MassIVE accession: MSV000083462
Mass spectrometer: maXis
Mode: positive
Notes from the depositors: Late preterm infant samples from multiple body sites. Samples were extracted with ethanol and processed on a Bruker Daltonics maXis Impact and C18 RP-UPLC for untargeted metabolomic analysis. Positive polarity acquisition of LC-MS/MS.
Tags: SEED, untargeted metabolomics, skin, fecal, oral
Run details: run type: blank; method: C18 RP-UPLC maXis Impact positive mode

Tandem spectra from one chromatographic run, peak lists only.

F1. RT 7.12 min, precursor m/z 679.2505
n|MZ|INTENSITY
1|184.074|0.05
2|337.105|0.46
3|338.110|0.10
4|365.137|1.00
5|366.140|0.21
6|367.144|0.03

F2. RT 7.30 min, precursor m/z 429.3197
n|MZ|INTENSITY
1|105.033|0.11
2|149.060|0.13
3|197.013|0.15
4|215.024|0.18
5|267.055|0.06
6|285.066|0.07
7|407.060|0.14
8|409.057|0.06
9|429.319|1.00

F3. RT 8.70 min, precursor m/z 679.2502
n|MZ|INTENSITY
1|184.076|0.03
2|337.106|0.47
3|338.109|0.10
4|365.137|1.00
5|366.141|0.26
6|367.143|0.04

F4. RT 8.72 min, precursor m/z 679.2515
n|MZ|INTENSITY
1|337.106|0.45
2|338.109|0.10
3|365.137|1.00
4|366.141|0.22
5|367.143|0.03

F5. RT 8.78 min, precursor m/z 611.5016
n|MZ|INTENSITY
1|283.263|0.06
2|301.214|0.12
3|309.278|0.04
4|333.275|0.04
5|337.105|0.05
6|609.338|0.26
7|611.502|1.00

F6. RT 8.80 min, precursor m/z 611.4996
n|MZ|INTENSITY
1|283.261|0.06
2|301.213|0.10
3|309.280|0.05
4|331.263|0.07
5|333.277|0.08
6|337.106|0.06
7|609.336|0.29
8|609.497|0.05
9|611.503|1.00

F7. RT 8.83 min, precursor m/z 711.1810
n|MZ|INTENSITY
1|108.085|0.09
2|115.074|0.12
3|117.088|0.12
4|135.118|0.06
5|157.124|0.05
6|175.132|0.14
7|184.076|0.06
8|186.124|0.07
9|233.170|0.06
10|337.104|0.23
11|338.111|0.06
12|365.136|1.00
13|366.140|0.78
14|367.139|0.11
15|447.296|0.10
16|505.339|0.09
17|621.422|0.05
18|707.581|0.28
19|708.582|0.20
20|709.579|0.09

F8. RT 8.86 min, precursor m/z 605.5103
n|MZ|INTENSITY
1|247.242|0.10
2|265.252|0.06
3|311.297|0.04
4|337.106|0.07
5|365.140|0.11
6|602.514|0.05
7|605.512|1.00

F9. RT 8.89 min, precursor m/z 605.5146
n|MZ|INTENSITY
1|121.102|0.05
2|247.248|0.04
3|311.297|0.05
4|337.107|0.05
5|365.136|0.07
6|605.512|1.00

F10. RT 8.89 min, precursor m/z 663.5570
n|MZ|INTENSITY
1|136.061|0.11
2|311.291|0.05
3|337.110|0.07
4|523.474|0.26
5|524.479|0.08
6|650.609|0.05
7|661.533|0.05
8|663.554|1.00

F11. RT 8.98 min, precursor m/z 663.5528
n|MZ|INTENSITY
1|136.061|0.09
2|283.266|0.03
3|337.109|0.07
4|523.467|0.11
5|524.477|0.06
6|650.615|0.03
7|661.526|0.04
8|663.553|1.00

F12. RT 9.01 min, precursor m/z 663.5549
n|MZ|INTENSITY
1|95.082|0.03
2|136.062|0.04
3|337.101|0.06
4|523.475|0.12
5|663.554|1.00

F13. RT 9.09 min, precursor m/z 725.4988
n|MZ|INTENSITY
1|117.092|0.09
2|174.072|0.06
3|184.072|0.22
4|186.124|0.07
5|233.176|0.07
6|283.264|0.06
7|409.770|0.07
8|438.287|0.10
9|447.293|0.18
10|448.300|0.06
11|467.313|0.11
12|505.339|0.08
13|542.494|0.14
14|543.489|0.08
15|554.370|0.06
16|554.864|0.07
17|612.422|0.06
18|621.414|0.06
19|632.903|0.05
20|667.481|0.09
21|679.461|0.09
22|690.641|0.07
23|722.598|0.07
24|723.609|0.07
25|725.500|1.00

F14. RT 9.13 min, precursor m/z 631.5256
n|MZ|INTENSITY
1|262.252|0.03
2|283.265|0.18
3|284.268|0.03
4|365.148|0.03
5|629.511|0.04
6|631.527|1.00

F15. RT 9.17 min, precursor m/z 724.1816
n|MZ|INTENSITY
1|115.069|0.26
2|117.091|0.46
3|157.106|0.32
4|175.139|0.28
5|184.073|1.00
6|197.115|0.22
7|283.263|0.23
8|331.210|0.22
9|351.221|0.24
10|380.247|0.39
11|389.252|0.45
12|409.269|0.41
13|409.765|0.32
14|410.276|0.28
15|438.291|0.33
16|438.793|0.21
17|447.293|0.37
18|467.315|0.33
19|467.808|0.57
20|505.333|0.49
21|525.342|0.21
22|525.852|0.25
23|542.501|0.21
24|554.373|0.26
25|621.416|0.48
26|666.477|0.22
27|679.453|0.35
28|721.610|0.26

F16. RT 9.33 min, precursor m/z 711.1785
n|MZ|INTENSITY
1|87.042|0.13
2|99.079|0.14
3|108.084|0.25
4|115.075|0.15
5|117.091|0.27
6|137.107|0.16
7|157.106|0.09
8|157.121|0.14
9|166.129|0.10
10|175.133|0.32
11|184.075|0.13
12|224.171|0.08
13|233.177|0.19
14|280.265|0.12
15|298.274|0.09
16|365.138|1.00
17|366.140|0.79
18|367.144|0.15
19|389.252|0.12
20|447.294|0.15
21|505.336|0.14
22|563.382|0.14
23|621.414|0.10
24|694.628|0.13
25|695.647|0.11
26|707.578|0.92
27|708.584|0.70
28|709.584|0.18

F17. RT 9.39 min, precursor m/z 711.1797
n|MZ|INTENSITY
1|87.041|0.14
2|108.086|0.26
3|115.075|0.14
4|117.090|0.32
5|137.106|0.18
6|157.122|0.18
7|166.128|0.14
8|175.135|0.30
9|184.073|0.11
10|233.174|0.08
11|262.256|0.08
12|280.266|0.13
13|298.281|0.08
14|365.137|1.00
15|366.140|0.78
16|367.144|0.18
17|447.295|0.14
18|505.340|0.11
19|563.375|0.15
20|621.413|0.09
21|658.608|0.08
22|676.629|0.16
23|679.464|0.09
24|694.634|0.13
25|695.641|0.13
26|707.577|0.64
27|708.582|0.65
28|709.576|0.22

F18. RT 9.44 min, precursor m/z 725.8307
n|MZ|INTENSITY
1|99.079|0.03
2|117.092|0.09
3|157.121|0.03
4|174.074|0.03
5|175.135|0.07
6|184.073|0.13
7|186.125|0.06
8|244.163|0.04
9|255.161|0.04
10|322.205|0.03
11|342.732|0.03
12|380.250|0.05
13|380.757|0.03
14|389.253|0.05
15|409.272|0.06
16|438.287|0.08
17|438.789|0.03
18|447.289|0.03
19|467.313|0.07
20|467.810|0.05
21|505.329|0.04
22|525.850|0.03
23|554.373|0.04
24|563.372|0.06
25|612.415|0.03
26|621.421|0.07
27|679.453|0.04
28|725.832|1.00

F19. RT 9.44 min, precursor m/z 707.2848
n|MZ|INTENSITY
1|87.042|0.02
2|108.084|0.04
3|115.076|0.03
4|117.090|0.06
5|124.999|0.02
6|175.133|0.04
7|184.074|1.00
8|185.078|0.07
9|233.174|0.02
10|365.137|0.74
11|366.139|0.13
12|367.143|0.02
13|705.586|0.03

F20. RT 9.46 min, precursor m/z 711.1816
n|MZ|INTENSITY
1|87.043|0.11
2|99.078|0.17
3|101.096|0.07
4|108.085|0.36
5|115.074|0.09
6|117.091|0.16
7|137.106|0.16
8|157.122|0.20
9|166.128|0.12
10|175.133|0.25
11|184.073|0.17
12|186.125|0.11
13|245.228|0.08
14|262.253|0.11
15|280.266|0.13
16|298.275|0.07
17|337.108|0.09
18|365.137|1.00
19|366.141|0.75
20|367.142|0.10
21|447.296|0.07
22|505.341|0.11
23|621.427|0.07
24|694.634|0.33
25|695.640|0.15
26|707.583|0.62
27|708.585|0.58
28|709.582|0.22

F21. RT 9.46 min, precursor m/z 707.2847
n|MZ|INTENSITY
1|87.043|0.03
2|108.086|0.03
3|115.073|0.02
4|117.089|0.06
5|124.999|0.03
6|175.135|0.03
7|184.074|1.00
8|185.077|0.09
9|365.136|0.72
10|366.140|0.16
11|367.146|0.02
12|705.588|0.03

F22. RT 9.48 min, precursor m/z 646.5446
n|MZ|INTENSITY
1|337.106|1.00
2|338.109|0.02
3|363.287|0.22
4|364.292|0.05
5|646.546|0.39

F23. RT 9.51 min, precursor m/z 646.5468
n|MZ|INTENSITY
1|337.106|1.00
2|338.108|0.05
3|363.289|0.30
4|364.292|0.07
5|646.547|0.53

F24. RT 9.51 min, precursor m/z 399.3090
n|MZ|INTENSITY
1|83.082|0.06
2|115.965|0.14
3|161.133|0.07
4|184.074|0.09
5|379.318|0.06
6|396.462|0.06
7|397.460|0.07
8|399.310|1.00

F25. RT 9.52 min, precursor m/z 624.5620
n|MZ|INTENSITY
1|265.253|0.02
2|393.971|0.02
3|475.995|0.02
4|477.989|0.04
5|540.006|0.10
6|558.017|0.04
7|622.029|1.00
8|623.032|0.17

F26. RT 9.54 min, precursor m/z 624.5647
n|MZ|INTENSITY
1|265.254|0.03
2|393.971|0.02
3|455.987|0.02
4|475.993|0.03
5|477.990|0.04
6|540.006|0.10
7|558.017|0.04
8|622.029|1.00
9|623.031|0.17

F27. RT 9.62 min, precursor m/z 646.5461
n|MZ|INTENSITY
1|337.105|0.89
2|338.109|0.04
3|363.288|0.53
4|364.293|0.13
5|646.546|1.00

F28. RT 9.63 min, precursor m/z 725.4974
n|MZ|INTENSITY
1|87.041|0.05
2|117.090|0.11
3|157.103|0.04
4|175.132|0.10
5|184.071|0.07
6|186.123|0.05
7|233.175|0.10
8|283.264|0.05
9|313.197|0.07
10|351.226|0.04
11|380.248|0.04
12|389.254|0.04
13|438.283|0.05
14|447.289|0.05
15|467.303|0.04
16|496.336|0.07
17|496.832|0.06
18|554.373|0.05
19|563.375|0.06
20|621.413|0.05
21|679.457|0.06
22|722.597|0.06
23|723.602|0.05
24|725.500|1.00

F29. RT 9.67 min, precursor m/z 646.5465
n|MZ|INTENSITY
1|337.106|1.00
2|338.112|0.06
3|363.288|0.51
4|364.290|0.08
5|646.546|0.94

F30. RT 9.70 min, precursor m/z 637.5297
n|MZ|INTENSITY
1|135.116|0.07
2|149.132|0.04
3|247.242|0.09
4|265.216|0.03
5|265.256|0.25
6|266.257|0.03
7|309.286|0.08
8|313.273|0.04
9|323.288|0.04
10|327.234|0.03
11|341.306|0.08
12|634.537|0.05
13|637.538|1.00

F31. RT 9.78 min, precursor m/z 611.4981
n|MZ|INTENSITY
1|121.099|0.05
2|135.116|0.05
3|191.005|0.05
4|247.240|0.09
5|283.264|0.09
6|284.297|0.05
7|309.281|0.79
8|310.280|0.09
9|313.275|0.05
10|331.265|0.10
11|365.139|0.05
12|590.586|0.06
13|594.578|0.13
14|609.337|0.16
15|609.522|0.07
16|611.502|1.00

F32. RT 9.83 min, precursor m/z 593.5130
n|MZ|INTENSITY
1|95.084|0.02
2|224.237|0.08
3|225.240|0.02
4|236.238|0.67
5|237.242|0.12
6|238.249|0.02
7|250.256|0.02
8|252.270|0.06
9|254.249|0.11
10|255.252|0.02
11|264.270|0.46
12|265.271|0.08
13|282.281|0.08
14|283.286|0.02
15|309.280|0.05
16|313.277|0.02
17|558.562|0.02
18|576.570|0.05
19|577.579|0.03
20|593.513|1.00

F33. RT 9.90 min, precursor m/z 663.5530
n|MZ|INTENSITY
1|239.239|0.01
2|309.275|0.02
3|310.278|0.01
4|311.288|0.01
5|313.272|0.02
6|339.289|0.01
7|351.231|0.01
8|413.221|0.02
9|651.451|0.02
10|661.334|0.01
11|661.524|0.01
12|663.551|1.00

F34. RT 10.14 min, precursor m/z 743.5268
n|MZ|INTENSITY
1|117.092|0.56
2|157.123|0.57
3|174.073|0.51
4|175.129|0.64
5|186.123|0.50
6|203.092|0.45
7|261.133|0.55
8|290.157|0.49
9|313.196|0.90
10|371.240|0.63
11|380.245|0.56
12|409.274|0.93
13|409.770|0.62
14|438.285|0.95
15|438.792|0.74
16|447.294|0.96
17|467.318|1.00
18|467.813|0.89
19|496.328|0.88
20|505.335|0.91
21|525.358|0.82
22|525.852|0.49
23|554.371|0.83
24|563.380|0.62
25|612.412|0.53
26|621.415|0.83
27|679.459|0.76
28|737.496|0.94

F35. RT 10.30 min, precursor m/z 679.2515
n|MZ|INTENSITY
1|262.257|0.02
2|280.264|0.03
3|337.106|0.45
4|338.109|0.10
5|365.137|1.00
6|366.139|0.23
7|367.143|0.04
8|616.539|0.03
9|664.627|0.03
10|675.553|0.04
11|676.559|0.08
12|677.568|0.04

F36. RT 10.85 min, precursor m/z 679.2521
n|MZ|INTENSITY
1|337.105|0.42
2|338.107|0.11
3|365.137|1.00
4|366.141|0.15
5|367.143|0.04
6|677.566|0.47

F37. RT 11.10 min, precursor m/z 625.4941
n|MZ|INTENSITY
1|393.971|0.03
2|475.993|0.02
3|477.989|0.04
4|540.005|0.11
5|541.008|0.02
6|558.017|0.03
7|622.028|1.00
8|623.031|0.25

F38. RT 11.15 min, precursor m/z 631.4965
n|MZ|INTENSITY
1|109.100|0.17
2|135.115|0.22
3|309.280|0.42
4|310.278|0.21
5|321.281|0.46
6|323.294|1.00
7|324.298|0.37
8|337.167|0.31

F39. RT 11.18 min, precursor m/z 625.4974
n|MZ|INTENSITY
1|393.971|0.02
2|455.987|0.02
3|475.993|0.03
4|477.989|0.04
5|540.006|0.11
6|541.009|0.02
7|558.016|0.04
8|622.028|1.00
9|623.032|0.26

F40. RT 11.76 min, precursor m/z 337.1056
n|MZ|INTENSITY
1|83.085|0.05
2|335.181|0.07
3|337.107|1.00

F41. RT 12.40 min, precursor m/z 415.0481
n|MZ|INTENSITY
1|105.033|0.32
2|106.037|0.02
3|149.031|0.03
4|149.060|1.00
5|150.064|0.09
6|150.985|0.08
7|168.994|0.02
8|177.002|0.03
9|194.975|0.03
10|195.010|0.07
11|200.985|0.03
12|212.984|0.11
13|220.989|0.04
14|230.997|0.05
15|239.001|0.18
16|240.002|0.03
17|257.016|0.02
18|265.020|0.07
19|283.027|0.24
20|371.044|0.03

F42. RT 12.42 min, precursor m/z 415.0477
n|MZ|INTENSITY
1|105.033|0.29
2|106.035|0.02
3|149.059|1.00
4|150.063|0.09
5|150.985|0.10
6|168.995|0.03
7|177.001|0.04
8|194.973|0.03
9|195.011|0.06
10|212.985|0.15
11|220.993|0.03
12|230.998|0.04
13|239.002|0.15
14|257.013|0.03
15|265.017|0.07
16|283.025|0.23
17|284.030|0.04

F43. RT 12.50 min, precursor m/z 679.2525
n|MZ|INTENSITY
1|337.106|0.47
2|338.110|0.12
3|365.137|1.00
4|366.140|0.20
5|367.144|0.04
